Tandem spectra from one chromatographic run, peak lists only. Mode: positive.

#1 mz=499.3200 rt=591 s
strong (>30%): 411.399 412.385 441.494 481.526
medium (5-30%): 398.381 410.383 453.428 467.476 480.681 482.468

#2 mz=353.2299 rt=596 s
strong (>30%): 269.295 321.355
medium (5-30%): 251.222 277.309 335.384
weak (<5%): 271.301 289.309

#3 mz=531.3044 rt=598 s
strong (>30%): 156.185 376.407 471.454 473.456 486.536 499.380 513.485
medium (5-30%): 437.385 470.748 514.431

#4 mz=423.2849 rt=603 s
strong (>30%): 350.391 378.430
medium (5-30%): 377.430 405.430
weak (<5%): 351.176 376.442

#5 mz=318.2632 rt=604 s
strong (>30%): 300.315
medium (5-30%): 99.117 196.179 243.234 244.270 260.299 262.173 272.319 286.286 301.266

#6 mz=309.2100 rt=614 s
strong (>30%): 291.293
medium (5-30%): 193.141 221.180 251.242 253.312 255.257 263.272 273.324 277.328 292.275

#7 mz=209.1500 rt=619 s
strong (>30%): 191.173
medium (5-30%): 109.129 135.105 149.149 151.159 152.136 153.087 163.180 165.215 191.893

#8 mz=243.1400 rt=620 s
strong (>30%): 215.272
medium (5-30%): 197.158 201.254 211.196
weak (<5%): 173.207

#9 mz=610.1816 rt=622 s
strong (>30%): 149.044 221.084 239.094 285.009 299.061 355.069
medium (5-30%): 167.055 281.050 400.983 418.994

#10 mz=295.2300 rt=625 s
strong (>30%): 149.143 277.275
medium (5-30%): 209.243 241.260 259.265 278.167
weak (<5%): 109.114 167.147 238.245 249.256

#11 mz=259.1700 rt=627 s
strong (>30%): 201.206 203.232 241.294
medium (5-30%): 137.143 149.183 175.139 185.169 189.158 215.270 217.228

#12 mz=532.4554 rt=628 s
strong (>30%): 393.435 420.459 421.450
medium (5-30%): 140.136 281.248 378.467 392.409 394.433 419.498 515.447

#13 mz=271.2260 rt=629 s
strong (>30%): 215.206 253.315
medium (5-30%): 135.167 149.183 229.255
weak (<5%): 169.190

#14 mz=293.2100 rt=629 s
strong (>30%): 293.208
medium (5-30%): 149.059 275.200
weak (<5%): 109.101 123.080 123.116 137.096 149.096 233.153 275.161

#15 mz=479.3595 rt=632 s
strong (>30%): 308.197 374.243 392.253
medium (5-30%): 402.240

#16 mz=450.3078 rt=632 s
strong (>30%): 308.196 374.243 392.253
medium (5-30%): 450.305

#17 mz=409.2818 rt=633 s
strong (>30%): 140.185 392.412
medium (5-30%): 307.330 308.289 349.306 351.326 363.419 364.336 373.396 390.442

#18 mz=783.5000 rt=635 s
strong (>30%): 392.344
medium (5-30%): 374.431 765.498
weak (<5%): 308.313 391.474 393.255

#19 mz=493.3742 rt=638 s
strong (>30%): 392.436 393.411
medium (5-30%): 381.440 382.422 394.387 476.576
weak (<5%): 409.385 449.429

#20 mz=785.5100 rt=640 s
strong (>30%): 393.427 394.480 767.757 768.734
medium (5-30%): 208.011 375.385 395.414 600.841 753.708 777.329

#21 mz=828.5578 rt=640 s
strong (>30%): 546.463 643.822 741.857
medium (5-30%): 603.409 711.876 743.734 754.733 769.678 784.739 810.978

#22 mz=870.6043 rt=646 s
strong (>30%): 685.816
medium (5-30%): 583.645 789.693 798.170 798.957 803.737 817.952 821.815 843.548 852.980

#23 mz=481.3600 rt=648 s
strong (>30%): 392.483 393.462 394.464
weak (<5%): 463.555

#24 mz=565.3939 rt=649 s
strong (>30%): 392.391 547.513
medium (5-30%): 156.183 174.210

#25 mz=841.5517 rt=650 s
strong (>30%): 450.409 656.816 823.510 824.650
medium (5-30%): 525.660 729.947 754.927 756.706 783.645 809.787

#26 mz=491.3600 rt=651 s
strong (>30%): 100.112 392.253
medium (5-30%): 308.196 374.243

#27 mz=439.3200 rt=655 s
strong (>30%): 309.199 310.202 376.249 394.259
medium (5-30%): 308.197 375.246 383.138 393.256

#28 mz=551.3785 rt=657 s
strong (>30%): 392.353 533.515
medium (5-30%): 142.143 160.165 392.955

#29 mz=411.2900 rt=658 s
strong (>30%): 393.379
medium (5-30%): 233.114 337.331 351.270 353.346 365.356 375.426 379.408 392.457 394.337

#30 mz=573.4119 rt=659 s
strong (>30%): 182.180
medium (5-30%): 182.806 392.403 555.536

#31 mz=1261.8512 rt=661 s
strong (>30%): 546.200 1106.222 1175.280 1198.719
medium (5-30%): 1083.858 1118.747 1142.516 1173.729 1199.559 1231.412

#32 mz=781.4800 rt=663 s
strong (>30%): 390.443 721.703 722.920 723.657 749.675 763.672 764.646 773.060
medium (5-30%): 651.799 737.400

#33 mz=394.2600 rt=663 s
strong (>30%): 281.195 309.200 310.202 376.249 394.260
medium (5-30%): 239.198 282.199 308.197
weak (<5%): 140.107 374.243

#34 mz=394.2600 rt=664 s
strong (>30%): 375.412 376.409
medium (5-30%): 281.342 309.333 310.364

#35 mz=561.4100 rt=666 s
strong (>30%): 170.214 392.383 532.633
medium (5-30%): 170.838 393.093 449.474 533.622
weak (<5%): 503.491 543.564

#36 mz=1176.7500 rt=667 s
strong (>30%): 689.035 776.811 825.143 848.978 876.984 906.295 1086.907 1116.881 1119.350 1155.485

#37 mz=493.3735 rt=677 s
strong (>30%): 392.369
medium (5-30%): 393.415 394.374 475.519 476.535

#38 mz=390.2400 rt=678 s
strong (>30%): 306.288
medium (5-30%): 307.255 362.436
weak (<5%): 223.225 372.408

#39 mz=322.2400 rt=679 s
strong (>30%): 304.364
medium (5-30%): 163.916 206.033 224.240 252.318 264.317 279.768 290.362 305.276
weak (<5%): 207.165

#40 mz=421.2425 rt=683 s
strong (>30%): 376.259
medium (5-30%): 281.244
weak (<5%): 140.143

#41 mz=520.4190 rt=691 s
strong (>30%): 254.172 408.294
medium (5-30%): 100.112 520.420
weak (<5%): 98.096

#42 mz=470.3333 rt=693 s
strong (>30%): 116.140 453.476
medium (5-30%): 258.217 407.310 425.428 452.475 455.485
weak (<5%): 410.363 424.397 435.395

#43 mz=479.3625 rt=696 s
strong (>30%): 367.421 392.409
medium (5-30%): 325.396 368.070 393.100 461.491

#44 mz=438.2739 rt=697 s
strong (>30%): 393.378 421.357
medium (5-30%): 392.394 420.437
weak (<5%): 338.342

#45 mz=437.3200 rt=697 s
strong (>30%): 308.197 392.254
medium (5-30%): 96.081 374.243

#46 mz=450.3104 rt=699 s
strong (>30%): 392.410 432.489
medium (5-30%): 191.197 391.405 394.424 404.431 405.449 415.436 418.363 433.402

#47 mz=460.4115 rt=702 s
strong (>30%): 140.181 321.398
medium (5-30%): 402.482 404.399 442.476 443.522
weak (<5%): 209.231

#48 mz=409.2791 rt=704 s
strong (>30%): 391.388
medium (5-30%): 287.285 307.359 349.407 351.297 363.384 373.416 377.346 390.445 392.404

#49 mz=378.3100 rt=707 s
strong (>30%): 266.304
medium (5-30%): 266.957 360.432

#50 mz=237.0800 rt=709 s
strong (>30%): 116.968 195.036
medium (5-30%): 134.978
weak (<5%): 237.083

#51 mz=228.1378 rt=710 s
strong (>30%): 127.095 130.154 175.207 187.122 195.085 200.224
medium (5-30%): 126.079 136.134 149.137 212.128

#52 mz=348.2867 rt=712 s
strong (>30%): 140.144 235.288 331.381
medium (5-30%): 209.257 236.272 285.689 302.348 303.342 306.358 316.069

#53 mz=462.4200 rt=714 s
strong (>30%): 349.400
medium (5-30%): 140.178 141.154 321.385 322.398 323.358 350.367

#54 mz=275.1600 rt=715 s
strong (>30%): 153.157 257.277
medium (5-30%): 107.116 135.077 149.129 205.195 215.191 217.219 231.276 233.250

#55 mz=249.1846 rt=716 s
strong (>30%): 135.080 249.182
medium (5-30%): 149.059 149.096 151.075 161.096 175.111 179.106 193.122 231.174

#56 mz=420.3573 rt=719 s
strong (>30%): 402.412 403.360
medium (5-30%): 127.087 183.194 281.311 336.374 357.242 360.391 364.343 375.462

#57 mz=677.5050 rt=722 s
strong (>30%): 538.587 565.610
medium (5-30%): 474.577 564.598 572.651 630.723 643.736 645.686 659.786 668.763

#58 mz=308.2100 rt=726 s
strong (>30%): 152.169 251.288 291.357
medium (5-30%): 107.066 134.933 153.158 194.767 197.071

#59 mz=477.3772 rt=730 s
strong (>30%): 365.252 477.377
medium (5-30%): 102.128 211.129 323.254
weak (<5%): 305.244

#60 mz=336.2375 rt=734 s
strong (>30%): 319.333
medium (5-30%): 149.151 279.325 292.292 320.056
weak (<5%): 277.318

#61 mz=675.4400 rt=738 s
strong (>30%): 227.200
medium (5-30%): 133.085 177.112 562.355

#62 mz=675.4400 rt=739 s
strong (>30%): 658.621 667.142
medium (5-30%): 227.272 562.517 563.637
weak (<5%): 657.330

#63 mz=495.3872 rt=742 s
strong (>30%): 383.399
medium (5-30%): 384.075 437.502 439.443 477.562
weak (<5%): 435.442

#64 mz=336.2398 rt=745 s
strong (>30%): 291.230 304.373 318.370
medium (5-30%): 235.239 265.325 266.327 300.116 319.364
weak (<5%): 223.231

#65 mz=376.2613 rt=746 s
strong (>30%): 293.311 358.412
medium (5-30%): 209.149 230.994 292.320 302.324 316.382 331.390 357.412 359.368

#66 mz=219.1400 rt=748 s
strong (>30%): 149.133 177.185 201.171
medium (5-30%): 95.102 121.106 123.094 135.142 159.144 178.057 201.996

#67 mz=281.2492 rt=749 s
strong (>30%): 245.303 263.326
medium (5-30%): 123.115 145.114 197.208 207.199 221.248 223.257
weak (<5%): 205.201 211.142

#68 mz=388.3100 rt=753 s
strong (>30%): 163.136 343.335 373.317
medium (5-30%): 283.324 297.322 304.332 306.309 316.386 332.305 342.674

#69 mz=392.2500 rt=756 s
strong (>30%): 307.184 308.197 374.243 392.248
medium (5-30%): 290.182 306.181

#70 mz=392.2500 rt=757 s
strong (>30%): 374.410
medium (5-30%): 289.363 306.381 307.362 308.385 375.041

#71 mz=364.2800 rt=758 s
strong (>30%): 346.396 347.372
medium (5-30%): 246.114 247.272 290.308 306.363 308.227 318.337 329.332 345.673

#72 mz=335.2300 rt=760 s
strong (>30%): 303.374 317.383
medium (5-30%): 217.194 223.267 233.288 318.197
weak (<5%): 219.164

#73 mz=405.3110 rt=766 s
strong (>30%): 169.196 170.213 332.336 387.418
medium (5-30%): 347.426 349.244 369.354 388.327

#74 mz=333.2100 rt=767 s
strong (>30%): 273.322 315.303
medium (5-30%): 149.130 233.292 245.283 255.248 275.315 287.326 297.318 316.198

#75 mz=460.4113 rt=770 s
strong (>30%): 321.391 348.373
medium (5-30%): 140.132 404.342 442.340
weak (<5%): 349.341

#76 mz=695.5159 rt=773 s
strong (>30%): 140.143 661.510
medium (5-30%): 629.484 695.520
weak (<5%): 586.465

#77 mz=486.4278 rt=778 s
strong (>30%): 347.432 374.420 430.970 469.389
medium (5-30%): 140.129 422.488 423.393 428.438 441.434 468.369

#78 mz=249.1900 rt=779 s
strong (>30%): 135.080 149.096 151.075 175.111 177.091 178.094 179.106 193.122 230.162
medium (5-30%): 109.101

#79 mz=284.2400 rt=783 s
strong (>30%): 266.327
medium (5-30%): 151.159 226.286 228.089 249.259
weak (<5%): 186.186 240.132

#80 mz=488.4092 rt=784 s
strong (>30%): 140.143 488.405
medium (5-30%): 222.146 376.280
weak (<5%): 263.161 334.271 375.284 460.411

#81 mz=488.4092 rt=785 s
strong (>30%): 376.433
medium (5-30%): 140.109 348.433 375.464 425.387 443.427 470.522 471.472

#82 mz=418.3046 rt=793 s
strong (>30%): 355.385 376.437 400.441 401.421
medium (5-30%): 297.315 358.366 359.327 360.169 373.391 383.232

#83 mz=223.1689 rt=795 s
strong (>30%): 124.917 141.144 147.164 153.138 167.210 177.189
medium (5-30%): 155.117 161.194 177.978 179.225

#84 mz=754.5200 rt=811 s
strong (>30%): 133.085 233.189 277.216 278.219
medium (5-30%): 90.063 121.065 134.089 177.112 234.193 279.222

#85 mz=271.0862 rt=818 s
strong (>30%): 187.223 197.204 215.234 225.205 229.266 252.271
medium (5-30%): 127.151 149.065 150.154 183.238

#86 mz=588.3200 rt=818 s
strong (>30%): 135.080 136.084 571.295
medium (5-30%): 133.064 285.148 286.151 287.154 325.179 326.183 327.185

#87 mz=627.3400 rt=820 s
strong (>30%): 472.559 488.524 515.529 609.625
medium (5-30%): 487.520 541.707 567.492 569.579 582.540 610.621

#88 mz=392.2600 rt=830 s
strong (>30%): 307.184 308.186
medium (5-30%): 306.180 374.242
weak (<5%): 290.179

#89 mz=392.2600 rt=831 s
strong (>30%): 307.315 308.303 374.385
medium (5-30%): 170.215 289.327 290.319 306.333 375.192
weak (<5%): 309.271 363.405

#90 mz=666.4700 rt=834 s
strong (>30%): 133.085 134.089 277.215 278.219 279.222
medium (5-30%): 121.064 165.091 177.111 233.189 234.192

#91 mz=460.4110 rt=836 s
strong (>30%): 140.143 460.411
medium (5-30%): 321.275 347.291 348.286 404.206
weak (<5%): 209.150 347.140 348.143 376.258

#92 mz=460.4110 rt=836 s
strong (>30%): 404.401 442.530 443.485
medium (5-30%): 140.126 227.288 349.423 397.462 403.460 405.144 415.273

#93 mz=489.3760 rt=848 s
strong (>30%): 377.253 489.377
medium (5-30%): 223.130 335.255
weak (<5%): 140.107 305.208 417.332 474.354

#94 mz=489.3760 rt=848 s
strong (>30%): 377.393
medium (5-30%): 335.409 433.319 471.423 474.549
weak (<5%): 223.186 378.179 417.503

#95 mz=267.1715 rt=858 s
strong (>30%): 211.171
medium (5-30%): 99.055 155.123 211.844

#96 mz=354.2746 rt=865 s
strong (>30%): 103.106 175.151 336.415 337.360
medium (5-30%): 267.290 296.366 298.256
weak (<5%): 295.231

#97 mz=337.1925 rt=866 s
strong (>30%): 281.256 309.359
medium (5-30%): 225.258 281.971
weak (<5%): 123.141 215.201 253.250

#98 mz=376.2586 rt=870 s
strong (>30%): 358.425
medium (5-30%): 205.263 210.150 257.260 291.308 316.384 330.372 331.359 340.410 359.401

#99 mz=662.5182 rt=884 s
strong (>30%): 550.393 662.518
medium (5-30%): 395.263 463.325 507.388 549.386 576.453
weak (<5%): 464.328 508.394 575.450

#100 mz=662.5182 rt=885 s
strong (>30%): 550.574
medium (5-30%): 463.515 549.626 551.244 575.648 576.647
weak (<5%): 395.439

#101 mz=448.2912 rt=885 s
strong (>30%): 210.148 227.200 279.229
medium (5-30%): 133.086 167.104 239.197 255.231 285.243 291.194 336.215

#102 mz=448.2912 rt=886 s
strong (>30%): 390.388 439.897
medium (5-30%): 210.246 430.463 431.468 432.340

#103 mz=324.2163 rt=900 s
strong (>30%): 279.211
medium (5-30%): 305.371 306.371 307.288
weak (<5%): 287.191

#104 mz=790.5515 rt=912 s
strong (>30%): 227.242 605.718 773.710
weak (<5%): 359.351 772.530

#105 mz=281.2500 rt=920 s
strong (>30%): 223.270 263.311
medium (5-30%): 109.127 123.161 137.166 181.203 207.216 225.268 245.288 264.334

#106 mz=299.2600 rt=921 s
strong (>30%): 199.108 281.303 282.346
medium (5-30%): 149.090 212.272 231.157 241.252 243.266 253.296 271.319

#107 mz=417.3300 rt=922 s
strong (>30%): 381.314 417.335
medium (5-30%): 97.065 109.101 177.127 255.174 269.189 361.155 363.303 399.324

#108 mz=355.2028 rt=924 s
strong (>30%): 287.301 299.233
medium (5-30%): 231.243 337.401

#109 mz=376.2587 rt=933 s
strong (>30%): 358.405
medium (5-30%): 293.288 302.305 313.323 316.307 320.297 331.404 357.430 359.318
weak (<5%): 340.422

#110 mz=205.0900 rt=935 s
strong (>30%): 149.115 163.159
medium (5-30%): 150.082 163.928

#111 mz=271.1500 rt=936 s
strong (>30%): 121.065 165.091
medium (5-30%): 93.070 133.086 147.080 209.117 271.148

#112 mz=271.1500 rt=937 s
strong (>30%): 165.189 177.204 209.186
medium (5-30%): 89.100 121.109 133.156 183.205 227.155 253.296

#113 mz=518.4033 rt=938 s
strong (>30%): 363.423 364.428
medium (5-30%): 389.458 444.530 446.501 462.531 500.510 501.452 503.579

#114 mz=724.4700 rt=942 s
strong (>30%): 103.039
medium (5-30%): 104.042 121.065 147.080 233.189 234.193 277.216 278.219
weak (<5%): 147.065 165.091

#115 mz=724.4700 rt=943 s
strong (>30%): 235.189 706.605
medium (5-30%): 236.157 277.287 278.251 279.220 321.325 322.300 594.475 707.685

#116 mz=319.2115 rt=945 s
strong (>30%): 197.253 263.206 301.343
medium (5-30%): 149.108 207.257 261.318 277.346 302.328

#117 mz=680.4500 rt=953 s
strong (>30%): 103.039
medium (5-30%): 104.042 233.190 234.193 392.207 393.210 493.290 494.288 495.278 578.353

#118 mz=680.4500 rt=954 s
strong (>30%): 235.160 277.286 278.295 550.537 662.581 663.598
medium (5-30%): 236.162 279.231 322.319 577.482

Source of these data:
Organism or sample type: Homo sapiens
MS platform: LTQ Orbitrap Velos
Run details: time: 12 h; method: lipidomics LC-MS/MS positive mode, HSS T3 column, LTQ Orbitrap Velos; material: primary human airway epithelial cells; treatment: icMERS-CoV infection
Dataset: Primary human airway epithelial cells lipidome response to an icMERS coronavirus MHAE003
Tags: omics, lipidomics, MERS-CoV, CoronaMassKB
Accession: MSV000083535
